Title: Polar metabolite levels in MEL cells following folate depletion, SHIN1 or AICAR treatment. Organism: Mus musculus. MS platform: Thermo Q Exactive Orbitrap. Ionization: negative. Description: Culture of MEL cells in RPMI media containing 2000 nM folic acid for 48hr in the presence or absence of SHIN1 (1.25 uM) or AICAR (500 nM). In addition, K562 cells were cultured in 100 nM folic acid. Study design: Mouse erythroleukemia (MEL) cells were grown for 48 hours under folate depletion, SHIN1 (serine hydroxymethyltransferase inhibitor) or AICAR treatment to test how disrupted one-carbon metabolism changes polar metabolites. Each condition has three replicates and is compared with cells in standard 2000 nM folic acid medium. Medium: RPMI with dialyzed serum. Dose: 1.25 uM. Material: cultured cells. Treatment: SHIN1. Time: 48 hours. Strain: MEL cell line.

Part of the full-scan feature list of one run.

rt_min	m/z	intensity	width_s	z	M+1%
4.54	103.003	9.8e7	14	1	4
4.54	215.067	2.6e6	16	1	9
4.58	89.024	3.6e7	7	-	-
4.58	74.001	2.8e6	23	-	-
4.61	71.014	5.4e6	10	-	-
4.61	75.006	1.1e6	13	-	-
4.63	76.012	3.1e6	6	-	-
4.65	72.993	1.4e7	9	1	3
4.65	379.015	3.8e6	14	1	17
4.65	74.001	3.1e6	7	-	-
4.65	291.052	1.2e6	21	1	12
4.68	89.024	6.7e7	16	1	3
4.68	363.037	2.3e7	20	1	12
4.68	189.004	1.4e7	16	1	7
4.68	133.014	1.3e7	18	1	4
4.68	411.041	3.9e6	17	1	16
4.68	274.025	1.0e6	18	1	7
4.70	115.003	5.7e6	7	1	7
4.70	362.041	5.6e6	20	-	-
4.70	161.009	5.0e6	20	1	5
4.70	275.021	3.9e6	20	1	11
4.70	243.012	9.6e5	38	-	-
4.73	89.024	6.5e7	6	1	3
4.73	117.019	6.0e7	20	1	5
4.73	221.030	4.9e7	21	1	8
4.73	443.067	2.2e7	23	1	16
4.73	149.045	1.4e7	21	1	5
4.73	72.993	1.2e7	9	-	-
4.73	99.009	3.4e6	10	1	5
4.73	186.040	2.7e6	17	-	-
4.75	71.014	8.7e6	10	1	3
4.75	135.030	5.8e6	27	1	5
4.75	465.049	3.8e6	28	1	20
4.75	218.103	3.4e6	34	1	11
4.75	110.975	1.2e6	14	-	-
4.77	105.019	1.9e6	21	-	-
4.80	451.053	2.8e7	23	1	16
4.80	450.057	7.1e6	23	-	-
4.80	115.003	6.7e6	11	-	-
4.80	75.009	6.0e6	10	-	-
4.80	565.086	2.8e6	26	1	20
4.82	71.014	6.7e6	19	-	-
4.82	190.035	1.9e6	30	1	7
4.82	335.062	1.7e6	30	-	-
4.84	101.024	4.5e6	11	1	6
4.84	250.056	2.2e6	37	1	10
4.84	173.009	1.6e6	36	1	8
4.84	260.045	1.6e6	23	-	-
4.87	261.042	6.3e6	23	1	9
4.87	101.024	5.0e6	14	1	6
4.87	164.071	4.3e6	16	1	10
4.87	480.080	1.9e6	21	1	18
4.87	142.014	1.9e6	33	1	6
4.87	421.043	1.2e6	31	-	-
4.87	83.014	1.0e6	17	1	5
4.94	174.099	7.1e6	17	-	-
4.96	137.035	1.8e6	19	1	7
5.06	94.980	6.0e6	34	-	-
5.06	105.019	4.0e6	42	1	4
5.23	94.980	6.0e6	20	-	-
5.25	316.067	3.8e6	43	1	13
5.25	334.078	1.6e6	39	1	13
5.25	247.063	1.4e6	6	-	-
5.27	202.035	1.2e6	48	-	-
5.32	128.035	1.5e6	131	-	-
5.35	247.063	1.9e6	6	-	-
5.40	289.037	1.5e6	16	1	10
5.40	146.046	1.1e6	58	-	-
5.44	147.030	6.7e6	16	1	6
5.47	319.047	1.1e6	17	1	11
5.54	130.087	1.4e7	19	1	7
5.56	137.104	6.2e6	19	-	-
5.56	94.980	5.4e6	13	-	-
5.64	115.003	1.6e6	7	-	-
5.76	89.024	3.9e6	35	-	-
5.78	115.003	1.6e6	7	-	-
5.90	115.003	1.4e6	9	-	-
6.02	137.104	4.7e6	9	-	-
6.02	94.980	2.7e6	19	-	-
6.09	411.041	1.2e6	36	1	16
6.09	112.988	1.1e6	13	-	-
6.19	99.009	1.7e6	39	1	5
6.19	112.988	1.4e6	16	1	5
6.21	129.019	1.0e7	36	1	6
6.21	191.019	6.4e6	54	1	7
6.21	200.020	4.5e6	55	-	-
6.21	392.047	3.0e6	33	-	-
6.21	147.030	2.2e6	39	1	5
6.21	111.009	2.1e6	35	1	6
6.21	190.035	1.9e6	32	-	-
6.21	142.998	1.8e6	23	1	6
6.21	347.025	1.6e6	27	1	14
6.21	177.040	1.1e6	87	-	-
6.21	85.029	1.1e6	20	-	-
6.21	391.032	9.9e5	26	-	-
6.29	233.030	1.8e6	43	1	10
6.29	363.037	1.6e6	30	1	13
6.29	383.046	1.2e6	27	1	14
6.29	289.037	1.1e6	9	1	10
6.31	355.052	2.4e6	49	1	13
6.36	254.015	3.4e6	75	1	7
6.36	94.980	1.5e6	29	-	-
6.38	163.025	7.9e6	76	-	-
6.38	135.030	2.1e6	97	-	-
6.48	89.024	4.0e6	12	-	-
6.55	89.024	3.6e6	9	-	-
7.21	307.067	1.2e6	14	-	-
7.25	128.035	1.5e7	11	1	4
7.25	269.077	8.2e6	11	1	14
7.25	75.008	2.2e6	7	-	-
7.29	159.030	2.1e7	9	1	6
7.29	375.057	1.2e7	7	1	15
7.29	173.009	5.6e6	23	1	6
7.29	89.024	5.1e6	9	-	-
7.29	114.056	2.9e6	9	-	-
7.29	157.014	2.8e6	11	-	-
7.29	187.015	2.8e6	9	-	-
7.29	122.085	2.1e6	16	-	-
7.29	207.051	2.1e6	11	-	-
7.29	185.009	2.0e6	9	1	9
7.29	98.001	1.9e6	11	-	-
7.29	141.019	1.7e6	11	-	-
7.29	173.026	1.6e6	9	-	-
7.29	187.013	1.5e6	9	-	-
7.29	116.071	1.4e6	18	1	7
7.29	287.021	1.3e6	9	-	-
7.29	202.011	1.1e6	9	-	-
7.29	250.056	1.1e6	11	-	-
7.29	146.009	1.0e6	9	-	-
7.29	128.007	1.0e6	9	-	-
7.29	350.109	9.3e5	9	-	-
7.33	187.024	4.2e8	11	1	8
7.33	175.024	7.6e7	11	1	6
7.33	154.998	5.0e7	11	1	6
7.33	159.010	4.8e7	9	1	4
7.33	75.009	3.9e7	7	1	2
7.33	169.014	2.6e7	9	1	8
7.33	142.998	1.3e7	11	1	6
7.33	158.014	1.2e7	9	1	6
7.33	363.057	4.6e6	9	1	14
7.33	186.017	4.5e6	11	-	-
7.33	111.009	4.2e6	11	1	8
7.33	203.019	2.9e6	11	1	8
7.33	223.046	2.4e6	9	-	-
7.33	271.026	2.4e6	9	-	-
7.33	147.030	2.4e6	9	-	-
7.33	101.024	1.4e6	11	-	-
7.33	307.047	1.4e6	9	-	-
7.33	351.057	1.2e6	11	-	-
7.33	399.078	1.2e6	7	-	-
7.33	124.988	1.1e6	14	-	-
7.33	275.040	1.1e6	11	-	-
7.33	83.014	1.1e6	11	-	-
7.33	148.985	1.0e6	11	-	-
7.33	132.030	9.8e5	11	-	-
7.36	304.067	3.0e6	11	1	11
7.36	337.041	1.4e6	9	-	-
7.36	174.017	1.3e6	11	-	-
7.40	114.056	9.1e6	9	1	5
7.40	375.038	1.4e6	9	-	-
7.40	105.019	9.5e5	35	-	-
7.40	329.062	9.2e5	14	1	15
7.44	115.003	2.6e7	9	1	4
7.44	94.980	3.4e6	9	-	-
7.44	130.998	1.6e6	14	-	-
7.44	120.070	1.5e6	16	-	-
7.44	133.014	1.0e6	16	-	-
7.48	191.019	2.5e7	14	1	7
7.48	129.019	1.4e7	14	1	6
7.48	75.009	3.6e6	7	-	-
7.48	228.999	3.5e6	14	1	9
7.48	391.032	2.9e6	9	1	13
7.48	383.047	2.1e6	9	-	-
7.52	205.035	3.1e6	11	1	9
7.52	245.077	2.1e6	14	1	10
7.55	94.980	4.3e6	11	-	-
7.55	145.014	3.5e6	21	-	-
7.55	305.032	3.4e6	11	1	11
7.55	247.045	1.2e6	14	-	-
7.59	180.066	4.3e6	14	1	11
7.59	190.094	4.0e6	16	-	-
7.59	261.061	1.8e6	18	-	-
7.59	174.040	1.6e6	16	1	6
7.59	217.035	1.3e6	14	-	-
7.63	75.009	2.4e6	9	-	-
7.67	105.015	2.5e6	11	-	-
7.67	105.014	1.2e6	14	-	-
7.71	105.019	5.8e8	14	1	0
7.71	219.031	1.5e8	21	1	7
7.71	106.022	2.0e7	14	-	-
7.71	253.002	8.8e6	14	1	6
7.71	341.018	6.5e6	11	1	11
7.71	234.991	1.8e6	9	-	-
7.74	218.035	3.6e7	21	1	1
7.74	219.020	9.5e5	21	-	-
7.78	206.030	9.4e5	30	-	-
7.82	352.088	3.4e6	39	1	14
7.82	350.073	2.5e6	16	1	14
7.82	275.040	1.3e6	16	-	-
7.86	94.980	4.9e6	25	-	-
